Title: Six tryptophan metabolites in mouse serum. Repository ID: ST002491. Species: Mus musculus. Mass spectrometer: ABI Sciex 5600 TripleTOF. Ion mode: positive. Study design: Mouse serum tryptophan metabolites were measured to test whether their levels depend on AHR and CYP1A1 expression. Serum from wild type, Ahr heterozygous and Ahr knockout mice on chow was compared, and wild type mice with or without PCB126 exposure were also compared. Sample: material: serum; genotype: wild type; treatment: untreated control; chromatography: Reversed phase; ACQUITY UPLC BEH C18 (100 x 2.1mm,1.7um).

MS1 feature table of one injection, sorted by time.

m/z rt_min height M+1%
512.3433 0.83 1.7e2 -
269.0985 0.83 9.1e1 -
313.9040 0.83 8.8e1 -
145.0342 0.87 3.9e2 -
183.9638 0.87 2.6e2 -
156.0778 1.07 1.4e3 -
85.0277 1.11 2.1e3 -
145.0489 1.15 1.3e3 -
331.2123 1.19 1.6e3 -
365.1038 1.19 8.2e2 -
176.1264 1.23 1.4e3 -
164.9205 1.27 1.0e3 -
315.1771 1.27 8.6e2 -
387.2358 1.27 4.6e2 -
126.0219 1.27 4.3e2 -
213.1092 1.31 8.2e2 -
257.1359 1.35 6.2e2 -
170.0387 1.39 1.3e3 -
53.0128 1.39 9.0e2 -
373.2203 1.39 7.0e2 -
166.0564 1.43 2.1e3 -
388.1111 1.43 2.1e3 -
702.0489 1.43 2.1e3 -
429.5532 1.43 1.7e3 -
617.1611 1.43 1.7e3 -
387.0082 1.43 1.5e3 -
777.0773 1.43 1.4e3 -
808.0011 1.43 1.2e3 -
381.0916 1.43 1.2e3 -
269.5673 1.43 8.6e2 -
104.0523 1.43 7.8e2 -
659.1205 1.43 7.5e2 -
56.0494 1.43 5.7e2 -
334.0438 1.47 2.0e3 -
123.0547 1.47 1.7e3 -
273.1667 1.47 1.6e3 -
316.9867 1.47 9.1e2 -
139.0020 1.47 7.7e2 -
689.0603 1.47 7.7e2 -
185.0309 1.47 6.9e2 -
